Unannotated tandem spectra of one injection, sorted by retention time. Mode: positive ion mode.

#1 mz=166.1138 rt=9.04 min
# m/z, I(rel)
80.9471, 3
85.0260, 3
107.0570, 5
121.0647, 3
123.0951, 5
124.0867, 100
125.0702, 13
135.0948, 3
148.0878, 8
149.0735, 3

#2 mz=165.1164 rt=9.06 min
# m/z, I(rel)
80.9477, 5
84.0474, 9
107.0625, 14
120.0818, 4
122.0743, 6
123.0877, 6
124.0867, 100
125.0779, 11
136.0975, 5
148.0905, 23

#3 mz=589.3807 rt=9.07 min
# m/z, I(rel)
87.0416, 4
90.9784, 3
149.9785, 2
216.9147, 2
226.9486, 5
300.9587, 3
587.4551, 5
587.5499, 100
587.6542, 3
589.3789, 15

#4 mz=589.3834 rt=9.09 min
# m/z, I(rel)
87.0438, 3
168.0851, 3
184.8920, 5
195.9768, 3
216.9229, 3
242.8507, 7
247.8347, 4
494.8986, 6
587.5506, 100
589.3887, 11

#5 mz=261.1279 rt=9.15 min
# m/z, I(rel)
90.9773, 100
113.1040, 89
126.0326, 78
161.0694, 74
177.1175, 74
193.0692, 89
201.0753, 85
220.1461, 89
244.1479, 78
259.1135, 93

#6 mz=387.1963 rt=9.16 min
# m/z, I(rel)
81.0726, 8
125.0460, 8
184.8867, 21
191.0193, 10
252.8718, 14
255.1215, 10
385.1909, 13
385.2288, 11
385.2600, 49
387.1964, 100

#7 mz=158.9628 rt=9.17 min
# m/z, I(rel)
90.9762, 100
100.0515, 5
108.9457, 4
108.9875, 4
136.9721, 7
158.9646, 4

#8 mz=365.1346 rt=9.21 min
# m/z, I(rel)
90.9775, 29
158.9641, 34
163.0062, 5
184.8884, 6
226.9482, 18
293.1421, 7
299.0957, 5
339.1481, 6
349.3520, 5
365.1355, 100

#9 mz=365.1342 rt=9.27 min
# m/z, I(rel)
90.9764, 23
123.0498, 6
158.9638, 10
167.0705, 6
209.0828, 6
226.9569, 16
252.9456, 6
309.1203, 7
363.2920, 6
365.1369, 100

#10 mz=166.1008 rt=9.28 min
# m/z, I(rel)
84.0457, 4
107.0610, 5
107.9653, 2
124.0882, 90
125.0705, 8
125.0904, 5
133.0649, 2
148.0858, 9
150.0651, 2
166.0984, 100

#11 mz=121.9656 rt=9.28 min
# m/z, I(rel)
82.0637, 13
121.9671, 100

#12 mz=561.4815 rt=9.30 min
# m/z, I(rel)
90.9762, 10
158.9641, 27
168.0285, 13
195.9713, 15
213.9760, 11
226.9484, 22
515.3155, 14
559.3791, 100
559.5256, 45
559.8854, 16

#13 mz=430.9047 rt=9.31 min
# m/z, I(rel)
90.9751, 40
158.9643, 60
169.0323, 10
184.8890, 10
190.0210, 14
226.9528, 100
428.2259, 21
428.3054, 13
429.2758, 31
429.3107, 28

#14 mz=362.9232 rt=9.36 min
# m/z, I(rel)
90.9763, 48
158.9632, 42
226.9542, 100
233.0929, 10
234.9799, 9
303.3146, 9
360.4109, 10
361.0568, 10
361.1415, 26
361.2335, 18

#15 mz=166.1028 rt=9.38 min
# m/z, I(rel)
80.9471, 4
81.0433, 4
83.0603, 3
107.0616, 6
124.0872, 100
125.0892, 6
148.0867, 7
151.0122, 3

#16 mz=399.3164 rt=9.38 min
# m/z, I(rel)
81.0704, 33
191.0045, 36
220.0330, 33
233.0330, 100
255.0526, 34
259.0044, 46
284.8310, 36
331.1166, 40
353.1844, 35
397.2663, 31

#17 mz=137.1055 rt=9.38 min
# m/z, I(rel)
95.0523, 4
109.0732, 4
121.0886, 7
137.1078, 100

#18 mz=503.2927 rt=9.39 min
# m/z, I(rel)
147.0158, 63
169.0345, 50
233.0208, 51
388.8461, 49
415.1385, 47
457.2773, 46
458.2830, 57
501.2494, 53
501.3539, 100
501.4085, 49

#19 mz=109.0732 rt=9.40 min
# m/z, I(rel)
108.0562, 5
108.0834, 11
109.0301, 4
109.0767, 100

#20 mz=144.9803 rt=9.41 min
# m/z, I(rel)
104.0461, 2
121.9666, 100
122.9710, 4
123.9645, 10
131.9633, 9
144.9819, 41

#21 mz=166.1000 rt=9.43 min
# m/z, I(rel)
84.0462, 4
108.0482, 3
124.0880, 66
125.0444, 3
125.0870, 9
142.0888, 3
148.0862, 3
149.0790, 3
150.0708, 2
166.0985, 100

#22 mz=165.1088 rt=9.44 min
# m/z, I(rel)
82.0606, 6
84.0531, 6
107.0598, 5
108.0651, 8
124.0595, 11
124.0862, 100
125.0732, 34
133.0497, 5
147.0903, 5
148.0871, 21

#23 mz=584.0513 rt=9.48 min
# m/z, I(rel)
87.0438, 24
233.0244, 33
331.9494, 30
482.0752, 22
535.9337, 20
553.9140, 21
580.5884, 26
581.3094, 24
581.3244, 32
582.3700, 100

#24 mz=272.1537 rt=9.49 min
# m/z, I(rel)
124.0690, 7
124.0871, 21
125.0439, 9
148.0900, 11
149.0719, 9
151.1492, 8
213.1440, 8
230.1402, 66
270.2839, 13
272.1506, 100

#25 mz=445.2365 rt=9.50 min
# m/z, I(rel)
101.0617, 5
155.1068, 5
213.9904, 6
277.1703, 5
343.3430, 9
399.2389, 8
427.2378, 8
443.2248, 25
443.3341, 56
445.2379, 100

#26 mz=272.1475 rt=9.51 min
# m/z, I(rel)
124.0900, 10
146.0642, 11
147.0803, 9
148.0722, 21
173.0784, 12
189.1208, 13
230.1432, 34
255.1290, 12
270.2806, 20
272.1504, 100

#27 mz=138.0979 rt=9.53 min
# m/z, I(rel)
95.0461, 39
121.0746, 100

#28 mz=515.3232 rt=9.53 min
# m/z, I(rel)
147.0140, 59
247.9222, 50
271.1327, 64
363.2673, 46
443.1956, 41
469.3102, 76
512.2794, 54
513.2750, 100
513.3401, 64
513.5163, 59

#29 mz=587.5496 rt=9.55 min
# m/z, I(rel)
80.9493, 7
191.0161, 6
195.9708, 6
226.9521, 6
324.9580, 6
494.9025, 9
584.3962, 15
584.7302, 13
585.4764, 8
587.5476, 100

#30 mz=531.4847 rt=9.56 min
# m/z, I(rel)
90.9779, 12
158.9639, 32
226.9544, 100
255.9297, 11
294.9394, 12
329.1485, 10
362.9151, 15
368.9541, 14
396.2089, 11
529.2543, 20

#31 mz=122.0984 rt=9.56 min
# m/z, I(rel)
83.0631, 7
107.0614, 10
119.9632, 11
122.0964, 100

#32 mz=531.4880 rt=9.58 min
# m/z, I(rel)
90.9767, 6
155.0349, 4
158.9644, 13
195.9701, 5
226.9511, 26
235.9613, 5
300.9543, 4
382.2724, 4
472.5172, 4
531.4856, 100

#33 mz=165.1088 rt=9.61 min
# m/z, I(rel)
83.0603, 10
84.0474, 3
107.0640, 8
109.0901, 3
124.0863, 100
125.0703, 6
125.0956, 6
144.0271, 3
148.0899, 19
165.1114, 38

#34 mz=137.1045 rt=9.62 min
# m/z, I(rel)
95.0609, 12
109.0811, 12
110.0372, 10
120.0491, 10
121.0748, 11
122.0130, 7
137.1082, 100

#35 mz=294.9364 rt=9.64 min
# m/z, I(rel)
90.9776, 100
122.0154, 7
124.0490, 7
134.9990, 6
158.9652, 54
168.1745, 7
195.1013, 8
226.9518, 26
293.1711, 14
293.2110, 9

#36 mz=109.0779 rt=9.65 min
# m/z, I(rel)
83.0616, 6
109.0771, 100

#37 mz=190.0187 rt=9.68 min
# m/z, I(rel)
87.9784, 33
104.0082, 100
104.0440, 8
105.0034, 18
125.0722, 7
129.0477, 7
147.0544, 6
150.1144, 8
166.0204, 7
190.0182, 13

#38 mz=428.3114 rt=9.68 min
# m/z, I(rel)
80.9477, 9
90.9778, 87
158.9612, 10
226.9492, 100
284.1329, 12
316.9585, 17
392.0945, 12
425.3384, 10
426.0918, 11
426.3152, 10

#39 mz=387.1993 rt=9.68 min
# m/z, I(rel)
90.9758, 6
148.0117, 6
168.0412, 9
169.0329, 8
218.9270, 11
234.1340, 7
341.1994, 8
385.2525, 25
385.2930, 8
387.1978, 100

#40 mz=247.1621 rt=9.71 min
# m/z, I(rel)
124.0874, 100
125.0893, 7
136.0898, 4
148.0885, 14
158.0367, 4
176.1253, 4
188.0165, 4
206.1457, 7
207.1215, 4
245.1413, 5

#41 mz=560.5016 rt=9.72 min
# m/z, I(rel)
90.9774, 100
100.0871, 61
158.9653, 88
195.9728, 96
295.8727, 100
392.8505, 61
457.2811, 86
515.3151, 94
515.3551, 63
558.3289, 78

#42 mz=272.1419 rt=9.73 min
# m/z, I(rel)
90.9757, 26
118.9771, 40
135.0064, 26
148.1067, 23
149.0668, 32
203.0533, 24
229.1613, 25
230.1428, 86
236.1919, 45
270.2798, 100

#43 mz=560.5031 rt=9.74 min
# m/z, I(rel)
90.9762, 7
168.0370, 7
226.9514, 7
233.0269, 5
354.8974, 8
515.3128, 5
541.3387, 5
557.2878, 6
558.4098, 10
560.5096, 100

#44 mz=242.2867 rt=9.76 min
# m/z, I(rel)
85.0952, 7
90.9758, 25
106.9532, 9
171.0797, 9
173.0204, 8
196.1229, 8
199.0723, 8
201.1290, 9
225.1610, 8
242.2852, 100

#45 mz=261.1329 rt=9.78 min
# m/z, I(rel)
125.0315, 6
126.0283, 12
131.9911, 6
145.0353, 6
148.0036, 6
220.0643, 5
222.1047, 5
227.0948, 5
259.1739, 5
261.1292, 100

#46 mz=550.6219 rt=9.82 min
# m/z, I(rel)
191.0112, 6
216.9214, 7
226.9485, 6
255.1206, 5
277.1209, 6
323.1911, 6
530.4943, 6
547.3699, 6
548.3487, 7
550.6268, 100

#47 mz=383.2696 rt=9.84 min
# m/z, I(rel)
160.0457, 75
177.0898, 100
195.1027, 89
216.9255, 66
225.0696, 81
311.1422, 60
315.1919, 74
341.1945, 94
381.1335, 91
381.1866, 66

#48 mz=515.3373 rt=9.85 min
# m/z, I(rel)
82.9429, 52
119.0926, 73
186.0024, 48
197.0866, 87
226.9525, 69
258.8963, 48
263.9602, 56
331.9407, 100
399.9319, 74
513.2322, 64

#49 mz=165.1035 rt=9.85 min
# m/z, I(rel)
83.0609, 11
90.9767, 4
107.0621, 5
123.0848, 5
123.8351, 4
124.0866, 100
125.0718, 4
134.0826, 4
147.0945, 4
148.0889, 16

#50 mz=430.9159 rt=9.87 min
# m/z, I(rel)
90.9768, 51
155.9629, 10
158.9654, 35
190.0172, 11
226.9509, 100
263.1278, 10
428.2310, 11
428.3076, 49
429.2832, 68
429.3231, 20

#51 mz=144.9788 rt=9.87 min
# m/z, I(rel)
85.0391, 3
121.9663, 100
122.9685, 3
123.9643, 6
131.9606, 11
144.9822, 33

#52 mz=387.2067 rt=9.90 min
# m/z, I(rel)
82.9451, 39
169.0369, 40
190.0232, 37
216.9207, 46
341.0615, 38
341.1921, 58
342.1923, 88
385.1735, 55
385.2191, 67
385.2956, 100

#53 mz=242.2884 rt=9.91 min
# m/z, I(rel)
90.9781, 100
123.9633, 48
124.0806, 79
152.9575, 48
158.0924, 43
173.9923, 74
184.9505, 57
185.1003, 50
195.9722, 79
196.9683, 38

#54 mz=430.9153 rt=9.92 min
# m/z, I(rel)
90.9759, 21
158.9649, 8
170.0312, 19
226.9501, 100
247.1436, 8
295.1083, 7
365.1356, 8
428.3112, 16
429.2808, 58
429.3160, 14

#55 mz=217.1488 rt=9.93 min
# m/z, I(rel)
80.9488, 100
82.9435, 24
87.9727, 13
90.9748, 26
119.0550, 15
148.0087, 15
159.0977, 15
159.1165, 15
176.0842, 15
217.1449, 34

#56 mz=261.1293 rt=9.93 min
# m/z, I(rel)
87.9747, 5
90.9749, 25
121.0689, 7
126.0278, 22
144.0799, 5
152.9699, 10
158.9434, 8
215.9951, 5
256.8813, 6
261.1296, 100

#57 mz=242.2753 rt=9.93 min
# m/z, I(rel)
86.0327, 63
106.9522, 98
107.9687, 56
152.9691, 47
173.9894, 100
174.9741, 49
195.9659, 40
198.1028, 95
213.9835, 91
214.9856, 49

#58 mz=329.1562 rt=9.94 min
# m/z, I(rel)
90.9773, 32
98.0945, 7
123.0456, 7
148.0882, 10
158.9640, 8
203.2575, 8
255.1266, 8
327.1716, 8
327.2050, 8
329.1578, 100

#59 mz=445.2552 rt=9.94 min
# m/z, I(rel)
162.0517, 15
190.0263, 11
223.0736, 15
255.1283, 10
263.9573, 22
331.9438, 12
399.2401, 20
443.2287, 21
443.3003, 43
443.3362, 100

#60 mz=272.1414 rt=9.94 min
# m/z, I(rel)
125.0762, 10
135.0023, 13
148.0827, 10
174.0732, 8
188.1149, 7
203.0553, 17
230.1385, 100
231.1395, 22
270.2241, 8
270.2851, 30

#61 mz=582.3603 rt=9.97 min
# m/z, I(rel)
87.0456, 100
152.9667, 56
156.0971, 54
158.9654, 47
226.9531, 77
331.9445, 71
351.1776, 56
383.1658, 51
399.9303, 72
580.3190, 49

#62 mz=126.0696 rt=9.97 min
# m/z, I(rel)
83.0617, 13
84.0464, 19
116.9717, 11
124.0874, 6
126.0672, 100

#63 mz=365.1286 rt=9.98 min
# m/z, I(rel)
90.9768, 100
158.9646, 30
221.0005, 8
226.9516, 85
295.8975, 8
296.1246, 16
309.1406, 19
311.1919, 11
349.1571, 9
363.2119, 16

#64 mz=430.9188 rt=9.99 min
# m/z, I(rel)
87.9770, 17
90.9754, 39
129.0070, 10
158.9650, 37
207.1059, 12
226.9512, 100
428.3081, 33
429.2240, 15
429.2852, 40
429.3353, 20

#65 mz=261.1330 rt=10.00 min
# m/z, I(rel)
87.0620, 3
90.9771, 15
92.9804, 5
122.9858, 4
126.0255, 12
134.0768, 5
148.0070, 3
158.9649, 8
178.1052, 4
261.1353, 100

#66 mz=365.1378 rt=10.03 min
# m/z, I(rel)
90.9745, 12
158.9630, 22
221.1177, 5
226.9497, 19
228.9523, 5
230.9968, 5
320.8822, 5
363.1837, 7
363.2577, 6
365.1373, 100

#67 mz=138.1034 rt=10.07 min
# m/z, I(rel)
136.9112, 5
137.0732, 6
137.1081, 56
137.1307, 4
138.0703, 7
138.1030, 100

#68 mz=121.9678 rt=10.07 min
# m/z, I(rel)
75.0522, 14
107.0578, 22
121.9652, 100

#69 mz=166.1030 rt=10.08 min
# m/z, I(rel)
82.8907, 2
83.0609, 8
84.0454, 5
85.0422, 4
124.0513, 5
124.0880, 100
125.0751, 8
132.0793, 2
148.0888, 8

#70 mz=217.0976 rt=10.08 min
# m/z, I(rel)
80.9489, 100
90.9768, 45
128.0605, 14
161.0959, 13
173.9941, 15
178.1256, 13
184.0818, 15

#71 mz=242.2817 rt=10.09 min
# m/z, I(rel)
90.9731, 10
107.9658, 4
152.9644, 4
170.0799, 5
173.9869, 4
175.9626, 5
195.9675, 8
213.9806, 5
237.0030, 5
242.2841, 100

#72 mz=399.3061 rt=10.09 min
# m/z, I(rel)
90.9749, 13
184.8862, 7
226.9556, 25
234.0448, 7
261.0034, 7
261.1077, 7
311.2995, 8
397.1828, 12
397.2939, 21
399.3116, 100

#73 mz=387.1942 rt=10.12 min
# m/z, I(rel)
148.0075, 44
159.0041, 27
168.0364, 58
216.9278, 27
256.1204, 29
283.1599, 28
319.1551, 27
341.1870, 38
385.2588, 100
385.3013, 97

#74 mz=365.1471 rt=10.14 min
# m/z, I(rel)
75.0207, 21
90.9768, 95
158.9630, 69
209.0760, 23
226.9515, 100
227.9550, 25
230.9804, 25
251.1256, 22
267.1496, 25
363.1832, 31

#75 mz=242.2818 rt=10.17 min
# m/z, I(rel)
90.9781, 7
106.9519, 9
108.8818, 8
173.9959, 8
184.0871, 9
195.9678, 8
198.1169, 12
213.9792, 7
226.1118, 13
242.2822, 100

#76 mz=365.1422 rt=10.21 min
# m/z, I(rel)
90.9765, 28
133.0853, 4
158.9657, 20
160.9659, 4
162.9988, 11
217.1260, 5
226.9529, 34
227.9644, 5
249.1553, 6
365.1374, 100

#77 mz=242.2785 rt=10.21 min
# m/z, I(rel)
90.9735, 50
95.0500, 44
107.9675, 69
127.0393, 41
132.9895, 40
162.1088, 47
175.9509, 35
195.9691, 100
196.9762, 47
203.1147, 34

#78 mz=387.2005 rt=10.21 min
# m/z, I(rel)
90.9760, 7
169.0324, 9
202.9039, 6
238.9755, 7
322.3318, 6
341.1698, 10
385.2007, 11
385.2550, 26
385.2967, 23
387.1997, 100

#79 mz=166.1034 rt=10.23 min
# m/z, I(rel)
82.0448, 3
84.0436, 4
96.0763, 4
123.0899, 6
124.0868, 100
125.0898, 12
126.1019, 3
136.0995, 3
148.0867, 8
150.0657, 4

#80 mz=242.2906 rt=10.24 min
# m/z, I(rel)
87.9777, 48
90.9780, 50
99.1188, 23
107.9681, 21
132.0141, 17
162.0611, 22
175.0395, 20
195.9703, 100
216.1220, 17
226.1062, 22

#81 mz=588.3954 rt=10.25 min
# m/z, I(rel)
195.9868, 57
226.9445, 26
235.9640, 33
300.9499, 36
331.9420, 26
337.0399, 29
368.9522, 41
386.9638, 28
494.8958, 64
588.3969, 100

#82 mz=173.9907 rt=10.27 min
# m/z, I(rel)
158.0837, 26
161.1205, 21
173.9892, 100

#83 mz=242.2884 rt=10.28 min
# m/z, I(rel)
90.9761, 6
99.0907, 3
107.9656, 5
141.0903, 5
157.9953, 4
163.0860, 3
181.0767, 4
181.1028, 3
195.9689, 10
242.2851, 100

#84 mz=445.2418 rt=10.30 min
# m/z, I(rel)
90.9781, 12
123.0780, 7
178.0089, 7
195.9662, 7
263.9827, 7
297.1358, 6
331.9425, 10
443.2368, 9
443.3319, 31
445.2409, 100

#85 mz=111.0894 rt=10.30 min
# m/z, I(rel)
108.5176, 7
109.5034, 7
111.0914, 100

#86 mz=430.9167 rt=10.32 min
# m/z, I(rel)
87.9763, 9
90.9767, 16
158.9651, 17
226.9215, 8
226.9532, 100
360.4258, 10
428.3131, 18
429.2527, 11
429.2815, 21
429.3317, 22

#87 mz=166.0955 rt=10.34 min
# m/z, I(rel)
81.0402, 2
82.0310, 3
83.0615, 4
92.0512, 2
120.0826, 2
124.0873, 79
125.0743, 4
147.9537, 2
148.0917, 4
166.0990, 100

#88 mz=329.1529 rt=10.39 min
# m/z, I(rel)
90.9772, 33
101.0743, 9
158.9606, 8
207.1260, 22
240.2761, 8
255.1242, 12
259.0074, 11
263.9577, 9
283.1158, 8
329.1559, 100

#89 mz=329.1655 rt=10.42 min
# m/z, I(rel)
87.9757, 34
90.9764, 100
145.1040, 47
207.1237, 77
263.9635, 39
283.1551, 36
284.2273, 57
289.0111, 39
327.1450, 57
327.2448, 53

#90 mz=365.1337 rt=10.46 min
# m/z, I(rel)
90.9767, 62
158.9642, 28
163.0021, 6
164.1117, 6
170.0388, 7
226.9541, 68
231.0927, 7
298.9823, 8
363.2119, 7
365.1384, 100

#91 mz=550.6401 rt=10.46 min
# m/z, I(rel)
148.0115, 76
162.9995, 91
191.2198, 57
233.0369, 72
243.9455, 100
244.9229, 74
264.2687, 72
281.1816, 70
282.2818, 98
548.5653, 70

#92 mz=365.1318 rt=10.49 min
# m/z, I(rel)
90.9779, 40
158.9645, 23
226.9550, 23
230.9815, 5
249.1425, 5
363.0338, 5
363.0931, 8
363.1747, 5
363.2412, 6
365.1359, 100

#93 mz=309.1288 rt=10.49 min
# m/z, I(rel)
86.9894, 9
153.1060, 11
158.9697, 10
195.9757, 12
212.2552, 11
263.9574, 9
267.1414, 10
270.2791, 16
307.1559, 18
309.1331, 100

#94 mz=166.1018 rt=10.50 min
# m/z, I(rel)
84.0454, 3
123.0947, 1
123.9585, 2
124.0872, 62
125.0727, 6
125.1198, 2
138.1085, 2
148.0845, 5
149.0862, 2
166.0978, 100

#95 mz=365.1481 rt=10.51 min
# m/z, I(rel)
90.9766, 59
158.9652, 70
170.0263, 12
224.1001, 12
226.9539, 100
227.9554, 14
231.0701, 12
247.1226, 12
277.1470, 22
296.9991, 20

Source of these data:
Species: Homo sapiens
Acquired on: impact
Preparation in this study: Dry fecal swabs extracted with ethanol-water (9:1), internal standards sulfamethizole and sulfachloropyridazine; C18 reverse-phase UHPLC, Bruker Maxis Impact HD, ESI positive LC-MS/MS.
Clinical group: healthy
Time: day 12
Method: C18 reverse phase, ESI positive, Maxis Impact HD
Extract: ethanol-water (9:1)
Material: feces
Study: Malawi Legume Study
Keywords: Stool, metabolomics
MassIVE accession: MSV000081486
